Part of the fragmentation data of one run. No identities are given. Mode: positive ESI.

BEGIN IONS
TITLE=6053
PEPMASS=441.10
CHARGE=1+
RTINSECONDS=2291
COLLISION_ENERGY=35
344.13 100
395.11 78
432.60 44
312.26 39
385.60 36
199.25 33
278.00 29
195.94 24
405.24 22
367.79 21
293.14 20
413.24 20
289.35 19
351.39 19
319.83 19
128.64 18
423.12 18
166.88 17
308.09 15
278.88 14
193.01 13
294.23 13
END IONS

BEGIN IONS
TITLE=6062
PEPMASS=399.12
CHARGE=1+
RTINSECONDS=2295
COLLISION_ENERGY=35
237.00 100
159.98 22
END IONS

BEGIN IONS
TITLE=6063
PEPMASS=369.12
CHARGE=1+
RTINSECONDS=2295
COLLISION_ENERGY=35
176.89 100
207.04 21
351.01 8
144.86 5
END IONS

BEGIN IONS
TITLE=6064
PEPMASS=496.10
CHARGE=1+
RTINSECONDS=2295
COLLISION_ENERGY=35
429.57 100
459.83 93
415.30 83
353.32 78
334.10 75
397.05 72
329.12 68
478.02 63
187.03 57
291.22 53
486.90 51
451.70 45
479.19 37
414.28 33
437.03 33
406.17 26
471.95 23
438.54 21
195.02 20
345.04 20
432.65 19
267.16 19
END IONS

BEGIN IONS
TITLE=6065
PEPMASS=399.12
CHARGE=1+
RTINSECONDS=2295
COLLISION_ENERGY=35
238.03 100
237.01 53
160.93 19
159.94 16
280.05 7
383.04 3
END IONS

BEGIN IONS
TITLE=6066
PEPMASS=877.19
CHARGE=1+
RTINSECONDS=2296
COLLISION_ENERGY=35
823.59 100
713.72 26
531.57 26
616.36 24
817.25 21
696.54 19
858.39 18
657.23 16
710.81 15
583.43 15
752.60 14
862.49 12
420.61 9
841.93 9
819.68 9
763.25 8
635.32 8
362.83 8
675.58 8
530.85 7
819.01 7
546.64 6
END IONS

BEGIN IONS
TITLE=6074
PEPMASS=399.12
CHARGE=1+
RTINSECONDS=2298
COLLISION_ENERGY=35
236.94 100
159.93 22
END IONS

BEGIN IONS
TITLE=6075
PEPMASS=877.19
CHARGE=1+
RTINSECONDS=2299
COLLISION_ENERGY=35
649.22 100
800.92 80
766.23 66
828.89 64
773.43 63
848.53 61
692.34 59
828.16 52
776.66 47
528.44 37
715.16 34
858.35 34
860.28 34
839.40 30
284.15 24
441.14 24
779.45 23
759.55 23
675.13 23
747.42 17
497.02 17
438.36 13
END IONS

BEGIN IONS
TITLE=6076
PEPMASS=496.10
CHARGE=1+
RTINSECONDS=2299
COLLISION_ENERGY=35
478.35 100
481.32 46
487.04 21
479.03 17
482.98 14
231.25 12
375.47 10
414.91 10
291.52 8
399.04 7
495.96 7
321.04 6
257.40 6
278.07 6
468.42 5
177.01 5
367.44 3
END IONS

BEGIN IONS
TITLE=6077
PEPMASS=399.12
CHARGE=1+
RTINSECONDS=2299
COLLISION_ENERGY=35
238.01 100
237.00 54
160.93 20
159.96 14
280.12 7
346.08 3
END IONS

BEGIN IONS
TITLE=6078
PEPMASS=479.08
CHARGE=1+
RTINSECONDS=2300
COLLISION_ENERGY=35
398.97 100
237.06 60
332.12 35
331.11 26
160.03 20
317.17 14
318.18 12
320.34 7
439.75 3
END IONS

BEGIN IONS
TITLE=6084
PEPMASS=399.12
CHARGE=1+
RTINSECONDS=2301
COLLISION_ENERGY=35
236.96 100
159.97 23
END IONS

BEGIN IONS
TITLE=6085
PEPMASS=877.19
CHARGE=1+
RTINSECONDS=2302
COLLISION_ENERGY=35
680.44 100
731.49 86
834.19 75
528.15 63
757.22 53
739.51 49
652.04 43
841.55 42
656.07 32
813.91 22
837.34 17
531.10 15
370.28 12
451.06 12
END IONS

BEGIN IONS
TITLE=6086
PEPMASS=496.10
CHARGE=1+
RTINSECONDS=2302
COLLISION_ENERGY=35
415.36 100
399.11 95
478.19 79
316.96 65
397.21 62
481.08 60
352.39 46
452.43 44
219.24 43
378.84 33
436.38 31
400.15 22
432.76 21
363.19 21
461.16 19
451.22 16
329.02 15
376.11 15
374.92 15
391.05 14
313.39 13
478.94 12
END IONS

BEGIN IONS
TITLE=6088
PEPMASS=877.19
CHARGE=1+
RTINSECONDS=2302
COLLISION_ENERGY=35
863.49 100
653.04 51
718.68 43
787.66 37
441.29 30
739.64 26
553.97 22
369.45 20
716.19 19
413.76 17
479.61 16
306.80 14
606.16 14
645.85 13
662.61 10
806.64 9
749.12 6
END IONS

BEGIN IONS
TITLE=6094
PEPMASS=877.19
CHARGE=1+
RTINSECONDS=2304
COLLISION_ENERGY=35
718.32 100
710.62 88
636.24 65
553.91 65
766.01 65
582.93 56
526.92 52
831.53 49
716.26 49
537.29 47
719.37 47
327.00 43
833.64 43
641.50 37
797.79 37
868.74 26
397.29 26
784.55 26
367.14 21
370.45 20
441.33 20
859.99 20
END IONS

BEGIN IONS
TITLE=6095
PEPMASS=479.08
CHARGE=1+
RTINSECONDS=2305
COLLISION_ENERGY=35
399.05 100
237.05 49
332.27 47
331.33 27
160.04 21
318.14 19
317.19 11
398.37 7
461.47 6
302.10 5
END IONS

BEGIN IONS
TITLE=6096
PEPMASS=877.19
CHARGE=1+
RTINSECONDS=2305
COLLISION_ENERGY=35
844.85 100
769.85 67
438.53 45
860.70 38
732.00 36
862.72 35
635.23 28
553.97 22
580.46 20
713.93 16
657.53 16
695.22 16
797.34 13
675.43 10
441.57 10
581.31 9
532.81 7
664.63 7
END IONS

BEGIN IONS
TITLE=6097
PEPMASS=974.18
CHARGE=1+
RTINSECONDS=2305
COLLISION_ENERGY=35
957.99 100
944.06 55
956.43 53
739.55 35
936.71 20
801.14 18
612.32 11
END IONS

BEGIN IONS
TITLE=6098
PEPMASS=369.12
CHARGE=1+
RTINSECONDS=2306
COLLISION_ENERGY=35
176.95 100
207.01 82
351.12 21
144.97 6
174.94 5
END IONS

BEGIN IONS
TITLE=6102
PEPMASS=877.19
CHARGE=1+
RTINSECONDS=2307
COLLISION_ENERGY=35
718.17 100
759.40 67
469.20 39
753.75 39
832.80 35
482.40 32
846.48 29
703.30 25
746.21 25
779.43 22
478.97 22
399.83 22
702.24 21
804.00 20
774.17 19
369.06 18
790.57 16
435.31 14
737.95 14
456.10 9
335.23 9
716.24 8
END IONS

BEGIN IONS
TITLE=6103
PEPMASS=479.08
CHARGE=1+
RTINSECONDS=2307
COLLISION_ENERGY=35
398.92 100
237.03 63
332.20 54
331.19 35
159.94 24
317.24 21
318.07 16
461.32 6
END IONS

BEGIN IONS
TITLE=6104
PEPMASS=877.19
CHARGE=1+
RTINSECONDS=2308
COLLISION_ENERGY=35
772.08 100
716.13 83
457.20 71
650.19 65
443.44 57
699.12 52
702.98 51
481.19 44
601.17 43
653.56 40
861.08 32
452.32 28
668.29 23
717.54 21
441.28 16
547.49 16
797.27 16
569.29 16
END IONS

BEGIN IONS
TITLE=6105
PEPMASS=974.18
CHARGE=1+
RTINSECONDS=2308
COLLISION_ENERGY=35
854.34 100
875.60 61
836.60 61
973.80 50
531.34 47
956.55 42
686.47 36
955.35 34
END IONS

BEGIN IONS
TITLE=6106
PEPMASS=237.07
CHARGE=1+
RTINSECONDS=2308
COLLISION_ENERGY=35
159.97 100
END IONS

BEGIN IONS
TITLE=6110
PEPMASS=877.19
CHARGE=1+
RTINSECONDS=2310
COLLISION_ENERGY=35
716.16 100
759.41 99
341.34 31
819.59 24
699.90 24
256.05 20
717.18 19
554.16 19
757.51 17
369.53 17
555.40 16
367.05 15
616.40 13
860.12 8
END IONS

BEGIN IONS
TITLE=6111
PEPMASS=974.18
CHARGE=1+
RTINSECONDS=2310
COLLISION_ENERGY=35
877.96 100
836.10 90
854.21 65
882.47 63
858.16 36
298.25 30
957.80 28
612.42 24
755.29 23
342.00 17
END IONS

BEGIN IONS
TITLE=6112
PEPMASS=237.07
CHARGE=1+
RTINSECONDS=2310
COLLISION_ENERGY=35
159.92 100
END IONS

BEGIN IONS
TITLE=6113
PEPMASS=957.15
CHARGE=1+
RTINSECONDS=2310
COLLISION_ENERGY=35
489.88 100
287.90 43
471.95 40
808.15 39
863.20 35
938.38 34
488.06 28
458.54 28
940.70 27
END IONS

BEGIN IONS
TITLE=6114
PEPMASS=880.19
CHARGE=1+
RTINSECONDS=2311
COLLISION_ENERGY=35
741.00 100
574.03 74
788.68 60
338.08 39
653.60 38
348.25 33
718.13 33
441.21 24
386.10 20
449.40 17
501.48 16
438.15 14
716.49 11
END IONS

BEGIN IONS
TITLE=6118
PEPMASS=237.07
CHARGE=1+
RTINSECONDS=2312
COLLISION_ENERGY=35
159.94 100
END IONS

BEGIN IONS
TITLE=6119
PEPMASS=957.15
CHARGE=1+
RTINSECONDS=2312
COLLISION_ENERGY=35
500.17 100
644.42 86
486.24 77
423.12 47
288.29 45
557.24 30
516.12 26
387.03 24
940.19 22
844.39 20
439.88 16
END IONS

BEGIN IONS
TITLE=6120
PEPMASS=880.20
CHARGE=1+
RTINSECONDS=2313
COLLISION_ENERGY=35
524.81 100
717.18 66
861.37 51
718.18 32
700.13 30
438.54 29
556.09 24
745.53 20
326.23 16
809.12 16
604.30 16
781.39 14
END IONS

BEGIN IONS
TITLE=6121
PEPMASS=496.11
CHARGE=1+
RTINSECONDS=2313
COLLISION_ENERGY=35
159.93 100
487.66 32
447.78 20
479.16 10
173.08 9
373.26 9
432.88 8
399.50 7
185.14 7
329.17 7
210.68 7
483.82 7
429.08 6
335.06 5
474.84 5
425.13 5
320.06 5
206.68 5
181.06 5
422.97 5
469.01 5
455.29 4
END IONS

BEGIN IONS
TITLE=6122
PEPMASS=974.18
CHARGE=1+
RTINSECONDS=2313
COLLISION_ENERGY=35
856.45 100
966.62 27
742.52 24
834.41 24
819.36 21
END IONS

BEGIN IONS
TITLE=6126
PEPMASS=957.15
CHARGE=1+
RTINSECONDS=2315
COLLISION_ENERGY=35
939.49 100
383.25 83
516.48 60
440.46 55
940.37 53
844.31 47
644.49 39
401.20 32
842.49 28
486.66 25
642.45 20
782.74 14
322.20 11
END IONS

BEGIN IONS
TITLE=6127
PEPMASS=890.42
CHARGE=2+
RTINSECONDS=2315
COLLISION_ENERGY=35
856.15 100
924.37 72
823.43 71
957.40 70
655.42 66
1125.27 62
1196.34 37
584.31 37
816.89 21
1395.88 20
1151.61 14
384.31 14
1267.42 12
956.75 11
1005.50 10
629.20 9
809.75 7
500.17 6
1396.59 6
833.99 6
990.95 6
513.21 6
END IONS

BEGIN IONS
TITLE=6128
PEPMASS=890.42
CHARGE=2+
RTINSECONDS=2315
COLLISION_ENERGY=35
856.19 100
957.21 94
823.33 89
924.35 86
655.33 63
1125.13 49
1196.17 41
584.22 31
1396.21 27
816.89 13
833.97 11
500.06 9
384.12 7
629.17 7
1151.58 6
1280.50 6
1267.37 6
777.38 5
1023.43 5
958.16 4
857.06 4
513.34 4
END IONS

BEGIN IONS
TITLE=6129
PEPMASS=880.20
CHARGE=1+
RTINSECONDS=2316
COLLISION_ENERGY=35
862.29 100
577.09 64
749.10 42
422.05 40
792.49 33
863.19 33
331.37 32
303.78 30
762.44 27
403.26 26
795.19 23
698.29 21
640.66 20
522.15 19
717.38 17
518.52 16
410.21 16
END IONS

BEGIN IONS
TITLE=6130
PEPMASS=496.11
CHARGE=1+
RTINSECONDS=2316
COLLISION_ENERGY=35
159.98 100
479.33 43
475.39 32
386.76 30
478.38 28
415.02 27
335.02 25
304.03 23
431.06 22
281.14 21
348.30 20
350.26 20
227.36 18
422.22 16
432.69 15
310.94 14
291.29 14
424.35 11
373.44 10
465.37 10
443.06 9
366.11 9
END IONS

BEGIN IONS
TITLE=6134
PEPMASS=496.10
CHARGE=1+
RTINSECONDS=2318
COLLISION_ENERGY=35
479.20 100
159.90 82
487.70 72
213.37 45
421.42 45
425.17 40
398.71 39
468.90 26
212.32 25
461.05 25
477.88 21
294.10 20
224.34 20
319.15 18
482.26 16
349.35 16
407.21 16
348.35 14
359.35 14
239.64 12
END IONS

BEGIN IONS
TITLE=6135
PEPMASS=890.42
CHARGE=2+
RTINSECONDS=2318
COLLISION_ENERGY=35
856.20 100
957.17 85
823.34 80
655.36 68
924.38 65
1125.11 40
1196.05 39
1396.27 30
584.32 28
816.78 18
1151.45 11
384.29 10
1267.44 9
834.15 9
1023.43 6
500.29 6
629.27 5
513.22 5
939.30 5
872.58 5
757.06 4
1280.54 4
END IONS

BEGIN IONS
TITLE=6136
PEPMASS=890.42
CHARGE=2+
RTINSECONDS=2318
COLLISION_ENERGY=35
856.18 100
957.18 86
924.44 72
823.40 56
655.32 42
1125.27 32
584.33 31
1396.14 19
1196.21 18
834.01 10
872.88 10
1124.50 8
500.29 8
777.41 7
1023.46 7
816.74 7
1280.68 6
840.51 6
851.91 5
838.39 5
802.73 5
1151.61 5
END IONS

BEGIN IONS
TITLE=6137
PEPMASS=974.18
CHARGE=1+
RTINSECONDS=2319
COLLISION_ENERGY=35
870.54 100
795.33 90
911.01 89
480.32 79
935.37 70
605.33 69
497.36 66
704.02 64
706.09 57
844.69 45
557.06 41
648.73 36
674.71 33
484.41 22
END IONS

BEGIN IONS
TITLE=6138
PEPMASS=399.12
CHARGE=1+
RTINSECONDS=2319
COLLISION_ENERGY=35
238.99 100
159.96 27
236.99 24
238.03 21
160.97 5
161.92 4
281.14 4
END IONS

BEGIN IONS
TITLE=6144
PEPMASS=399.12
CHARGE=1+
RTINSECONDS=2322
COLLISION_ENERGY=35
236.96 100
159.98 23
END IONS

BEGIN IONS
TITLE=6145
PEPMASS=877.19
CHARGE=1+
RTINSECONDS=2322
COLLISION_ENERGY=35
805.84 100
858.40 83
631.08 79
714.98 76
339.16 73
713.61 71
817.01 70
471.24 58
496.87 48
814.57 47
649.99 43
745.35 42
531.27 40
495.00 39
397.17 34
859.33 34
489.89 29
807.49 28
340.15 27
737.02 25
592.38 25
746.43 23
END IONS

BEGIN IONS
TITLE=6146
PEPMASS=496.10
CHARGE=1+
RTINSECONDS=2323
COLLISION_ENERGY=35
292.87 100
367.15 96
334.13 73
452.27 60
349.26 57
478.25 56
464.09 46
394.56 44
347.40 43
399.08 34
375.23 26
247.93 25
487.68 24
493.88 23
442.12 22
437.68 22
454.07 22
451.39 21
235.11 20
270.14 20
220.04 20
477.44 19
END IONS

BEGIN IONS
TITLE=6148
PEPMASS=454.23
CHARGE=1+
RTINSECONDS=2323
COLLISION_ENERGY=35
153.03 100
249.00 74
418.74 70
436.11 36
436.94 27
230.23 25
170.76 17
231.06 11
336.11 10
421.08 9
135.07 7
159.83 7
384.95 6
284.22 5
380.10 5
173.06 4
294.29 4
326.22 4
254.28 4
169.75 4
424.24 3
275.88 3
END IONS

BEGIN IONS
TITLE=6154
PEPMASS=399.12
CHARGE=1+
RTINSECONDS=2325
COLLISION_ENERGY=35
236.98 100
159.96 22
END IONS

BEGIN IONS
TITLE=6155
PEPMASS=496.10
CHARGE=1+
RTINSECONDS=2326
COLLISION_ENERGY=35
478.15 100
382.28 44
349.11 27
366.93 27
415.30 22
473.46 20
167.11 19
432.88 17
453.76 15
344.24 14
448.36 11
351.36 10
425.58 9
169.15 9
375.40 7
304.28 7
329.22 7
160.29 7
148.29 7
479.28 6
396.94 5
177.88 5
END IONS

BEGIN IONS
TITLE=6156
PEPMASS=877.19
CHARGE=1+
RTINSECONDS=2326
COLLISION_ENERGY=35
858.05 100
719.89 88
742.26 86
757.85 77
842.34 70
715.53 58
341.00 51
805.58 47
632.63 46
352.48 41
702.33 41
731.22 36
411.16 34
381.21 32
812.60 31
665.06 31
497.38 30
743.52 30
431.47 30
841.20 28
531.95 26
657.48 25
END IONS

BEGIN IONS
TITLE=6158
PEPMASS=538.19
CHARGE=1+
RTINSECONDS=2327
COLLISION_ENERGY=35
520.23 100
332.12 27
206.98 23
170.00 10
314.13 5
174.96 4
502.16 4
351.12 4
END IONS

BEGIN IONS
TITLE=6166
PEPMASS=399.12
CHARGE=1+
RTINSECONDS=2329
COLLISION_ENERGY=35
237.01 100
159.99 23
END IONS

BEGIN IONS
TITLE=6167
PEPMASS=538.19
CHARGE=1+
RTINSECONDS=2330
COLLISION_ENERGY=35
520.22 100
332.14 24
206.96 20
169.96 10
314.21 6
174.99 4
502.20 4
351.20 4
369.07 4
END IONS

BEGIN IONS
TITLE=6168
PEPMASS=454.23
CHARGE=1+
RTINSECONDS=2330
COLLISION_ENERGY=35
152.97 100
248.88 80
418.78 71
436.31 20
170.61 15
231.05 10
417.87 10
135.08 9
437.01 9
230.34 7
172.99 5
446.06 3
425.24 3
END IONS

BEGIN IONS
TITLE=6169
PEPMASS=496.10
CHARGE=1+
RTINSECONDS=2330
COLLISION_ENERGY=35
478.26 100
421.31 90
452.25 82
334.29 80
479.36 68
265.00 65
454.25 61
369.35 58
349.13 50
224.65 49
477.48 44
483.70 42
184.85 39
378.24 36
215.16 36
380.09 31
286.43 30
367.19 28
318.20 25
338.89 25
442.44 24
436.03 23
END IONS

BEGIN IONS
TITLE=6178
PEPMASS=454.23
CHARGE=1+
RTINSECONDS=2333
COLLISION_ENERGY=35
153.02 100
418.74 83
248.92 60
436.59 21
170.70 10
134.97 8
401.02 6
172.98 5
231.03 5
416.85 5
230.01 5
437.42 4
383.08 4
266.83 3
END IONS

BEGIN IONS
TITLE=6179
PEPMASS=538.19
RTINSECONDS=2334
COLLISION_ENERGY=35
520.21 100
332.16 28
207.09 22
169.95 9
314.12 5
502.20 5
351.19 4
369.14 3
END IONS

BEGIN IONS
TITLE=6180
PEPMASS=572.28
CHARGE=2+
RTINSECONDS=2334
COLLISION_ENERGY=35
957.20 100
187.09 22
856.23 17
939.34 16
644.24 9
288.15 8
500.20 7
858.33 7
554.18 7
838.23 6
515.32 5
629.08 5
743.30 4
END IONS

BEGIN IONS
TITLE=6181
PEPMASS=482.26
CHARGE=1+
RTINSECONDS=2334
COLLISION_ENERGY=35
153.06 100
248.79 24
464.14 14
230.92 14
401.11 12
383.19 11
429.61 6
474.35 6
170.67 6
454.66 5
312.11 4
320.17 4
421.51 3
END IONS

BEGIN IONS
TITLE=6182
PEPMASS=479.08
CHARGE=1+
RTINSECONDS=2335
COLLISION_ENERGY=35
398.81 100
236.92 78
331.26 62
424.86 44
403.29 40
160.15 23
295.41 23
350.34 21
460.39 19
434.09 18
470.03 18
313.19 17
349.27 17
300.26 16
158.96 15
317.07 15
407.12 14
280.19 13
172.76 13
368.18 12
442.99 11
286.90 10
END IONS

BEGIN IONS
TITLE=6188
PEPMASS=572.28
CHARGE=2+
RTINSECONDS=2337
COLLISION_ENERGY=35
957.19 100
187.03 25
856.17 19
939.24 13
500.09 11
554.35 8
644.30 8
288.05 6
515.40 5
743.35 5
629.14 5
858.41 4
844.40 3
END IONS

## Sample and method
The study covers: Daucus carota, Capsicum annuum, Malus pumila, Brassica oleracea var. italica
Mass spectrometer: LTQ-FT (Thermo Fisher Scientific)
This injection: organism: Brassica rapa var. pekinensis; isolate: KDRI2022_SE62_KP005; tissue: shoot
Data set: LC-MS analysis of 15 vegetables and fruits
